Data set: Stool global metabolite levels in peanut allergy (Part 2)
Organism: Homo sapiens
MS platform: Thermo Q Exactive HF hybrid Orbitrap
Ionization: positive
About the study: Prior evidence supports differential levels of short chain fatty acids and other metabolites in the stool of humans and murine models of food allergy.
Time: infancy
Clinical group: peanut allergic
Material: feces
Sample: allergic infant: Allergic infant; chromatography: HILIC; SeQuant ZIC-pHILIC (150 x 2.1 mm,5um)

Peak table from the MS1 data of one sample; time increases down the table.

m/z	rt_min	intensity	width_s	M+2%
168.124	0.19	1.4e5	9	-
171.150	0.22	5.4e5	41	-
151.097	0.22	1.5e5	11	-
123.056	0.24	1.7e5	13	-
128.071	0.24	1.4e5	25	-
86.061	0.24	1.2e5	26	-
234.078	0.55	1.0e5	24	-
338.343	0.64	1.2e5	34	-
234.078	0.77	1.0e5	12	-
112.087	1.02	1.1e5	131	-
338.341	1.06	1.4e5	57	-
81.054	1.63	2.6e5	154	-
164.067	2.03	1.1e5	118	10
168.946	2.39	6.0e5	138	-
152.128	2.41	6.3e5	152	-
146.981	2.50	6.0e5	157	-
139.018	2.50	2.8e5	144	-
234.077	2.61	5.5e5	8	2
74.061	2.61	1.1e5	23	-
163.133	2.64	5.8e5	161	-
171.113	2.73	8.0e5	153	-
388.341	2.76	1.5e5	18	-
371.316	2.78	2.8e5	11	-
256.851	2.85	3.8e5	15	-
326.304	2.85	1.8e5	18	-
312.325	2.85	1.2e5	18	-
328.321	2.89	4.5e5	12	-
284.295	2.89	3.7e5	12	-
326.306	2.89	1.9e5	18	-
388.343	2.89	1.3e5	16	-
585.271	2.89	1.2e5	14	28
452.324	2.89	1.2e5	15	-
312.327	2.89	1.1e5	16	-
760.585	2.89	1.1e5	23	-
377.198	2.89	1.1e5	15	-
384.771	2.89	1.0e5	16	-
452.320	2.89	1.0e5	19	-
279.159	2.91	2.5e5	15	-
437.238	2.91	1.3e5	15	-
394.288	2.91	1.2e5	20	-
329.005	2.93	3.1e5	14	-
327.009	2.93	2.9e5	7	-
585.274	2.93	1.4e5	6	-
272.201	2.96	7.4e5	15	-
351.181	2.96	2.7e5	14	-
149.024	2.96	2.6e5	17	-
307.217	2.96	2.3e5	17	-
368.208	2.96	1.6e5	15	-
300.701	2.96	1.3e5	9	-
293.190	2.96	1.2e5	18	-
331.004	2.96	1.1e5	14	-
328.250	2.96	1.1e5	15	-
279.233	2.96	1.0e5	17	-
332.219	2.98	2.2e5	17	-
368.205	2.98	1.6e5	14	-
276.218	2.98	1.4e5	34	-
437.242	2.98	1.4e5	12	-
328.247	2.98	1.1e5	17	-
105.070	3.01	6.7e5	12	-
223.097	3.01	6.5e5	11	-
267.123	3.01	6.1e5	13	-
236.113	3.01	3.7e5	11	-
327.009	3.01	3.3e5	8	-
121.065	3.01	3.3e5	12	-
329.006	3.01	2.7e5	8	-
421.214	3.01	2.0e5	15	-
534.349	3.01	1.7e5	19	-
311.186	3.01	1.7e5	15	-
258.206	3.01	1.6e5	14	-
300.339	3.01	1.5e5	12	-
316.138	3.01	1.4e5	17	-
315.254	3.01	1.4e5	15	-
404.059	3.01	1.1e5	11	-
295.190	3.01	1.1e5	11	-
279.231	3.01	1.0e5	17	-
335.197	3.03	6.6e5	14	13
422.230	3.03	4.0e5	12	-
210.135	3.03	2.9e5	9	-
177.055	3.03	2.7e5	12	-
332.280	3.03	1.9e5	12	-
534.345	3.03	1.6e5	20	-
297.244	3.03	1.1e5	16	-
200.118	3.03	1.1e5	14	-
118.066	3.03	1.0e5	13	-
286.237	3.03	1.0e5	14	-
422.227	3.06	4.8e5	14	-
550.341	3.06	2.9e5	15	-
194.141	3.06	2.6e5	9	-
239.128	3.06	2.2e5	12	-
295.180	3.06	2.2e5	17	-
311.184	3.06	1.9e5	15	-
289.108	3.06	1.8e5	12	-
319.189	3.06	1.7e5	14	-
246.099	3.06	1.6e5	10	-
319.192	3.06	1.6e5	14	-
215.158	3.06	1.6e5	9	-
246.149	3.06	1.2e5	14	-
258.208	3.06	1.2e5	18	-
294.171	3.06	1.1e5	13	-
315.251	3.06	1.0e5	15	-
265.144	3.06	1.0e5	14	-
374.209	3.08	3.2e5	15	-
218.067	3.08	2.7e5	12	-
183.079	3.08	2.7e5	11	-
524.370	3.08	2.4e5	24	-
246.150	3.08	1.6e5	8	-
291.122	3.08	1.2e5	14	-
158.155	3.08	1.0e5	9	-
374.206	3.11	2.9e5	19	-
310.136	3.11	2.5e5	11	-
327.162	3.11	2.3e5	11	-
322.183	3.11	2.3e5	14	-
295.182	3.11	1.9e5	11	-
319.167	3.11	1.7e5	12	-
291.124	3.11	1.6e5	11	-
214.180	3.11	1.6e5	14	-
348.165	3.11	1.5e5	14	-
499.316	3.11	1.4e5	11	-
499.310	3.11	1.2e5	19	-
258.149	3.13	3.1e5	19	-
215.165	3.13	1.5e5	11	-
319.170	3.13	9.9e4	12	-
243.128	3.16	5.2e5	11	-
228.196	3.16	4.0e5	17	-
234.134	3.16	3.6e5	11	-
389.209	3.16	2.0e5	23	-
88.022	3.18	6.9e5	11	-
224.186	3.18	4.9e5	11	-
207.160	3.18	4.5e5	9	-
305.154	3.18	3.5e5	14	-
217.107	3.18	2.1e5	13	-
224.129	3.18	1.8e5	13	-
192.102	3.18	1.5e5	14	-
228.124	3.18	1.1e5	22	-
167.107	3.18	1.0e5	46	-
202.123	3.21	5.9e5	12	-
187.144	3.21	5.3e5	11	-
220.046	3.21	4.2e5	11	-
211.097	3.21	3.6e5	12	-
305.152	3.21	3.2e5	14	-
241.180	3.21	2.9e5	11	-
251.186	3.21	2.2e5	10	-
223.169	3.21	2.1e5	9	-
180.160	3.21	1.9e5	26	-
163.112	3.21	1.8e5	11	-
204.160	3.21	1.7e5	14	-
276.216	3.21	1.7e5	10	-
368.187	3.21	1.6e5	19	-
379.248	3.21	1.1e5	24	-
342.250	3.21	1.0e5	13	-
251.129	3.21	1.0e5	26	-
273.144	3.21	9.8e4	21	-
88.076	3.23	3.3e5	13	-
130.033	3.23	2.4e5	19	-
405.236	3.23	1.7e5	14	-
169.123	3.23	1.7e5	16	-
368.191	3.23	1.6e5	19	-
251.185	3.23	1.5e5	12	-
246.169	3.23	1.4e5	23	-
652.409	3.23	1.3e5	16	-
149.060	3.23	1.0e5	19	-
360.190	3.27	3.8e5	17	-
608.390	3.27	2.2e5	13	-
372.257	3.27	2.0e5	11	-
187.133	3.27	1.9e5	14	-
207.138	3.27	1.7e5	11	-
405.241	3.27	1.5e5	13	-
246.171	3.27	1.5e5	23	-
344.220	3.27	1.4e5	11	-
211.134	3.27	1.3e5	27	-
344.217	3.27	1.2e5	17	-
260.148	3.27	1.1e5	20	-
283.119	3.27	1.1e5	14	-
298.222	3.27	1.0e5	8	-
652.416	3.27	1.0e5	17	-
416.283	3.27	9.9e4	14	-
564.358	3.29	3.9e5	17	-
218.139	3.29	2.4e5	13	-
328.235	3.29	2.1e5	13	-
372.261	3.29	2.1e5	13	-
361.214	3.29	1.8e5	15	-
361.210	3.29	1.5e5	15	-
216.196	3.29	1.3e5	11	-
396.201	3.29	1.1e5	11	-
239.030	3.29	1.0e5	14	-
215.096	3.32	7.5e5	11	-
520.332	3.32	7.3e5	17	-
217.101	3.32	6.4e5	10	-
351.190	3.32	5.5e5	12	-
266.139	3.32	5.4e5	12	-
210.113	3.32	4.3e5	13	-
244.190	3.32	3.1e5	12	-
328.232	3.32	2.9e5	10	-
220.145	3.32	2.7e5	13	-
183.102	3.32	2.7e5	10	-
171.109	3.32	2.1e5	13	-
468.371	3.32	2.0e5	17	-
160.097	3.32	1.9e5	12	-
413.203	3.32	1.8e5	10	-
608.384	3.32	1.7e5	16	-
